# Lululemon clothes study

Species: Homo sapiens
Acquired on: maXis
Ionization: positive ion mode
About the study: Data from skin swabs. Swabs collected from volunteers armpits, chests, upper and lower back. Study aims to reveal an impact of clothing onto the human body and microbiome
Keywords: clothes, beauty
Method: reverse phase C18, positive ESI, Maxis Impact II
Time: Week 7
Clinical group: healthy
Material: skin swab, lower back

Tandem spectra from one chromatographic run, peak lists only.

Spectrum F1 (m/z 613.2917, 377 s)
strong (>30%): 613.293
medium (5-30%): 533.336 445.280 277.096 233.071 251.083 534.339 606.389 221.144 375.244 419.274 303.113 191.111
weak (<5%): 287.197 269.177 331.217 398.699 241.143 489.317 416.249 446.283 451.276 376.247 401.255 321.135 355.313 598.421 189.044 262.127 402.255 524.276 199.204 278.091 420.276 445.209 597.402

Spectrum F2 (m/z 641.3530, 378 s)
strong (>30%): 561.397
medium (5-30%): 562.400 563.405 383.202
weak (<5%): 639.388 540.422 227.201 539.427 517.368 138.137 493.254 641.350 213.220 233.078 575.218 559.343 638.461 319.199 541.432 541.663 327.248 593.608 249.109 265.157 271.151 564.238

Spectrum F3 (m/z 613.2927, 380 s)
strong (>30%): 613.292
medium (5-30%): 189.043 401.261 251.082 533.333 233.068 277.092 445.279 517.364 303.296 534.327 207.051 437.173 489.306 225.159 184.239 510.208 402.265 611.408 571.275 446.289 278.104 333.121 357.224 565.279 245.133 327.201 215.056 287.180 481.227 483.225 535.342 339.160 530.376 532.318 564.375

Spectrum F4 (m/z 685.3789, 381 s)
strong (>30%): 605.423 606.425
medium (5-30%): 607.434 683.432 583.456 167.106 584.444 136.923 133.084 95.085 621.596
weak (<5%): 312.155 653.372 183.103 649.326 179.115 594.797 608.440 651.413 657.384 173.118 277.215 453.250 561.403 657.323 153.094 335.185 178.111 429.199 542.432 666.370 207.051 301.274 345.109 481.292 485.285

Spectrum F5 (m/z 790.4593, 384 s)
strong (>30%): 693.475 694.481
medium (5-30%): 695.486 693.406 709.432 377.700
weak (<5%): 693.635 207.048 241.161 365.147 253.145 241.109 442.968 680.332 265.092 363.007 647.860 247.205 295.118 303.108 437.219 133.088 277.099 233.067 237.069 523.810 101.068 259.025 558.824 657.312 710.438 533.333 675.469 675.517 696.409 787.456

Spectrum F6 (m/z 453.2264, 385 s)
strong (>30%): 453.221 402.268 324.792
medium (5-30%): 169.195 282.094 257.189 234.071 127.149 250.144 303.122 413.223 450.718 451.225 178.117 203.172 291.211 417.196 283.177 437.282 165.129 135.118 177.111 243.170 437.324 142.135 155.109 195.135 307.123 402.757 255.168 377.213 85.064 399.482 414.204

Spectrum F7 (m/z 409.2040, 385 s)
strong (>30%): 409.205 369.161 407.333 369.249 135.116 218.095 291.282
medium (5-30%): 190.938 358.230 264.088 89.061 397.963 166.083 364.310 311.265 151.007 293.059 374.199 407.221 187.118 358.733 198.103 371.254 226.156 301.094 311.237 370.164 407.181 351.136 407.270 221.111 376.154

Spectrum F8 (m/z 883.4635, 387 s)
strong (>30%): 883.474
medium (5-30%): 763.517 782.528 764.527 781.523 299.241 266.225 630.206 587.414 264.094 385.180 507.293 537.287 551.341 783.510 827.461 271.138 387.242 391.376 536.327 570.257 586.796 745.376 413.199 704.918 765.535 96.037 153.128 312.827 653.341 795.409 881.675 497.358 833.537 133.084 333.201

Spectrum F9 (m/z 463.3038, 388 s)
strong (>30%): 463.301
medium (5-30%): 461.282 386.317 133.091 174.086 175.075 377.216 179.147 278.808 385.288 421.264 454.254 177.066 378.171 403.248 437.194 461.327 193.167 227.059 263.027 365.245 429.173 286.175 373.166 424.262 424.781 185.129 439.320 454.305 297.205 442.184 291.234 95.081 170.079 274.172 386.291

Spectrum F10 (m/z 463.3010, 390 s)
strong (>30%): 463.299 385.298
medium (5-30%): 461.283 413.279 185.010 275.853 461.790 177.052 350.192 415.168 189.046 428.209 180.140 245.077 317.036 359.170 419.228 441.154 198.111 253.139 113.134 245.024 301.173 123.083 385.262 439.170 437.223 440.168 443.110 113.098 262.117 275.017 335.155 401.135 443.160 326.135

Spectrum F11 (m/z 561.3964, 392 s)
strong (>30%): 561.394
medium (5-30%): 325.236 419.880 559.799 345.241 283.191 333.160 358.200 259.159 197.103 506.373 95.087 265.108 446.284 340.167 501.081 206.180 371.226 392.160 489.183 123.035 154.947 411.301 436.240 257.156 275.119 285.145 297.053 375.200 559.302 124.046 385.312 559.389 559.352 303.104 304.107

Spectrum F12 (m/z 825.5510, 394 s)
strong (>30%): 825.549
medium (5-30%): 377.236 383.183 471.231 669.880 355.214 487.234 453.274 823.351 823.435 655.352 822.601 371.249 767.534 167.105 603.355 701.357 712.439 387.151 685.041 695.295 710.415 434.296
weak (<5%): 313.278 374.109 532.280 169.179 531.252 381.246 425.136 461.302 672.201 709.429 777.603 435.293 485.758

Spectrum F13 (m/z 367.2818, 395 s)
strong (>30%): 367.284
medium (5-30%): 365.274 327.076 89.064 215.029 358.170 268.259 210.108 346.185 328.084 263.159 271.036 245.070 357.195 243.110 228.082 247.057 351.292 275.202 329.933
weak (<5%): 352.192 354.801 201.252 278.127

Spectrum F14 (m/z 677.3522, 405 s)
strong (>30%): 677.351 351.252
medium (5-30%): 557.400 352.257 558.405 351.217 137.135 257.013 368.297 126.980 393.229 341.235 199.119 278.120 519.761 360.197 575.265 111.085 460.255 401.203 553.424 309.122 315.191 345.241 348.137 513.359 252.955 333.699 465.178 597.432 629.405 287.143 299.251 353.175 355.263 577.349

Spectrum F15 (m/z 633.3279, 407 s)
strong (>30%): 633.328
medium (5-30%): 513.374 302.252 107.070 271.140 447.307 230.092 517.298 600.330 106.071 333.203 469.304 631.402 227.115 243.088 553.179 319.223 514.379 193.120 303.295 351.248 439.202 503.339 541.341 284.113 338.118 553.442 301.183 551.237 555.265 333.240 352.251 401.218 407.341 433.205 465.322

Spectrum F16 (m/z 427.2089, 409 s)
strong (>30%): 427.209
medium (5-30%): 151.098 425.292 324.323 311.268 227.058 393.197 142.940 239.100 107.087 409.361 95.079 144.936 209.122 127.074 369.352 400.226 185.126 359.245 425.234 425.489 361.286 301.197 409.301
weak (<5%): 410.361 111.080 391.182 348.267 232.103 410.438 313.158

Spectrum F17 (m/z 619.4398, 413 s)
strong (>30%): 619.439
medium (5-30%): 617.414 489.183 365.146 592.176 157.052 184.071 232.968 309.220 95.085 364.195 395.111 428.279 105.069 232.103 472.243 604.412 377.263 439.316 135.081 205.101 617.341 219.031 302.242 359.241 249.149 537.304 605.343 517.326 538.418 265.143 408.246 419.272 246.923 415.963 469.270

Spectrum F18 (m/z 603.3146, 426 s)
strong (>30%): 603.315
medium (5-30%): 483.364 524.355
weak (<5%): 499.361 332.159 265.102 570.372 397.408 520.230 351.296 600.304 523.360 101.060 163.160 541.983 205.065 596.417 159.118 175.095 347.203 391.298 168.003 219.214 239.089 243.214 439.330 601.353 235.212 325.259 425.733 475.279 195.141 329.215 337.270 257.269 327.205

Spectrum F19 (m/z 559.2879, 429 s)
strong (>30%): 559.291
medium (5-30%): 479.402 480.404 133.086 305.154 124.989 439.334 481.406 329.316 503.243 535.282 542.410 557.386
weak (<5%): 526.349 197.233 396.309 557.344 275.193 533.684 285.146 341.283 178.123 260.078 292.197 312.257 101.056 151.095 266.108 425.332 437.278 497.405 265.105 283.172 89.063 195.063 287.124

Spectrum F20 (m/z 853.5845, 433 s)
strong (>30%): 853.583
medium (5-30%): 506.853 732.512 375.189 807.988 305.021 559.328 666.827 433.309 467.288 575.423 833.311 318.285 839.491 245.142 356.180 525.215 541.356 553.260 849.640 507.342 688.031
weak (<5%): 425.329 641.312 849.530 472.256 848.957 333.226 529.087 574.348 654.267 851.553 515.272 572.212 697.382 850.455

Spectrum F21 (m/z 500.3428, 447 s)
strong (>30%): 133.086 239.152 89.059 442.225 177.111 131.070 498.397 234.997 497.351 498.299 85.099 309.195 127.146 155.168 226.944 327.175 97.103 187.104 295.073 479.340 210.118 283.151 453.363 498.353 255.269 421.234 468.304 475.781 117.089 164.107 287.149 391.194 467.809 498.250 221.143 251.071

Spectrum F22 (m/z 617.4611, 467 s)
strong (>30%): 617.461
medium (5-30%): 497.383 615.440 346.252 133.086 194.201 295.145 247.132 498.397 614.498 221.140 614.428 327.204 539.990 569.771 239.097 328.202 537.448 614.540 339.284 537.364
weak (<5%): 317.238 598.474 509.411 289.147 499.126 538.362 573.441 613.504 603.355 613.657 334.171 425.321 603.419 268.256 524.886

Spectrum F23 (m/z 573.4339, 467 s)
strong (>30%): 573.433
medium (5-30%): 493.417 570.559
weak (<5%): 486.385 540.276 331.319 177.110 339.250 434.312 514.344 319.266 133.084 446.368 495.431 557.327 305.143 536.367 554.411 570.407 571.438 425.102 292.155 399.338 570.493 353.268 564.657 494.412 571.354 571.401

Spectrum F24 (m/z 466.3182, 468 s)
strong (>30%): 466.317
medium (5-30%): 115.112 458.290 385.315 449.380 185.129 371.231 153.061 332.223 173.148 159.137 133.088 168.124 249.190 231.200 334.280 307.143 427.310 273.170 295.192 369.256 407.344 329.361

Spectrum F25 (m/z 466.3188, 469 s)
strong (>30%): 466.319
medium (5-30%): 169.197 89.059 87.079 99.044 311.285 463.382 449.335 370.819 115.110 133.065 154.974 175.152 464.403 320.071 271.281 398.853 364.861 445.306 459.191 173.155 422.745 113.060 371.241 430.292 429.297 449.386 404.680 455.328

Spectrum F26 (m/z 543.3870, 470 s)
strong (>30%): 543.388
weak (<5%): 541.231 540.782 541.385 201.111 177.105 541.403 193.120 541.838 417.252 431.384 354.333 540.266 121.105 539.875 87.048 510.320 293.184 460.712 509.326 522.831 313.274 88.043

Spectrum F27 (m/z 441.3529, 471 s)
strong (>30%): 441.356
medium (5-30%): 254.144 438.503 227.058 231.124 439.362 289.161 393.360 271.268 151.097 397.260 361.341
weak (<5%): 247.204 407.333 406.450 330.309 267.207 439.333 125.095 367.273 439.024

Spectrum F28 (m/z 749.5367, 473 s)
strong (>30%): 749.539
medium (5-30%): 647.476 177.116 700.436 632.455
weak (<5%): 233.118 225.252 720.671 553.096 387.277 585.258 315.230 449.323 541.408 449.150 432.274 747.546 184.883 283.098 431.272 607.408 237.188 293.174 459.290 629.466 630.451 743.017 470.281 631.346 650.484 678.614 505.684 649.488 618.353

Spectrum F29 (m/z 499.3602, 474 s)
strong (>30%): 499.363
weak (<5%): 497.286 392.930 229.113 244.056 388.333 173.132 191.188 496.262 481.364 87.044 89.061 95.085 496.763 497.368 226.947 227.227 496.852 177.106 224.118 359.269 439.304 475.170 497.802 203.127 422.382 439.338 454.761 346.802 408.468 463.367 489.956 367.327 452.504 495.508 309.129

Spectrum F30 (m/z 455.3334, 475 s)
strong (>30%): 455.331
medium (5-30%): 308.902 171.107 395.330 227.178 159.135 188.116 453.298 282.880 86.927 243.191 402.833 452.741 453.428 177.132 305.206 354.330 435.755 435.298 145.121 413.794 299.196
weak (<5%): 341.180 437.369 263.887 253.038 396.344 434.683

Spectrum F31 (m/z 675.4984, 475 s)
strong (>30%): 675.498
medium (5-30%): 656.424 673.462 419.220 393.218 139.026 329.308 598.509 313.232 671.753 672.401 672.510 601.421 672.977
weak (<5%): 233.179 321.041 524.399 573.433 629.481 672.874 113.132 227.130 243.139 440.235 668.480 672.750 227.043 425.383 672.548 420.236 629.326 671.536 544.577 581.477 637.023 671.475

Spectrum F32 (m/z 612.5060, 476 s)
strong (>30%): 612.513 595.473 596.481 177.113
medium (5-30%): 221.150 463.341 201.148 337.175 133.084 529.340 272.283 337.105 597.476 609.398 230.108 169.200 498.802 85.103 361.211 609.523 190.902 371.240 552.469 610.406 610.884 209.070 344.321 141.161 184.886 467.379 475.295 524.650 566.857 486.290 597.369 610.337

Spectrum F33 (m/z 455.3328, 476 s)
strong (>30%): 455.334
medium (5-30%): 292.166
weak (<5%): 117.948 452.388 395.277 329.304 389.247 240.920 283.221 323.278 345.163 453.317 453.355

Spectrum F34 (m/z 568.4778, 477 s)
strong (>30%): 551.447 568.484 133.084 313.317 552.458
medium (5-30%): 314.311 300.296 457.302 262.924 184.891 327.193 99.117 133.054 177.118 109.102 134.087 151.099 157.081 443.344 271.262 272.263 257.245 565.467 312.319 546.865 239.140 356.672 428.340 503.147 553.451 211.925 515.348 311.106 454.849 511.080 550.962

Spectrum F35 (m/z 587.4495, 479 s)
strong (>30%): 587.448
medium (5-30%): 133.084 417.199 222.163 258.176 305.230 396.233 273.270 549.150 566.799 585.242
weak (<5%): 253.272 252.199 272.263 284.295 137.132 299.275 496.931 505.124 585.354 585.422 585.513 242.251 427.340 582.928 298.164 235.025 242.847 250.882 303.181 584.440 179.120 255.225

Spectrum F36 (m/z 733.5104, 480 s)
strong (>30%): 733.514
medium (5-30%): 731.527 166.121 469.262 729.540 730.962 377.867 419.224 98.959 313.222 344.794 643.468 685.006 183.140 274.044 435.817 702.097 131.063 184.888 351.273 459.346 634.432 455.232 145.080 545.386 664.377 722.597 301.156 439.300 673.489 713.057
weak (<5%): 674.430 521.643 726.543 699.325 383.010

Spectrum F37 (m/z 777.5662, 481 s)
strong (>30%): 777.566
medium (5-30%): 315.293 775.561 117.119 664.663 774.593 775.483 719.548 249.115 776.043 602.431 714.727 429.937 763.402
weak (<5%): 260.154 537.854 684.947 195.101 399.286 718.410 555.421 205.124 324.285 449.703 567.477 573.298 775.278 244.127 774.862 506.310 772.574 774.940 636.484 694.019 774.463 774.785

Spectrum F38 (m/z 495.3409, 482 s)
strong (>30%): 495.343
medium (5-30%): 174.147 116.102 117.048 116.119 173.153 484.867 209.136 216.855 479.345 492.877 242.911 487.317 239.152 455.235 216.917 243.175 275.271 375.339 351.246 115.112 239.090 429.289 439.203 215.149 215.181 237.114

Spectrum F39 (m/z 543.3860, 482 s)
strong (>30%): 543.386
medium (5-30%): 494.266 144.081 210.116 404.909 259.092 427.294 332.292 373.258 281.191 540.376 133.085 175.157 363.189 85.100 329.137 190.995 351.261 377.212 385.363 425.349 482.773 475.372 541.578 384.784
weak (<5%): 303.187 481.278 497.374 540.489 301.152 394.862 511.994

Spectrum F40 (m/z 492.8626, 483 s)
strong (>30%): 97.064 272.194 139.145 115.111 241.136 413.254 445.279 234.183 311.219 317.195 191.157 253.183 491.348 174.155 227.130 428.336 477.354 237.111 99.082 490.338
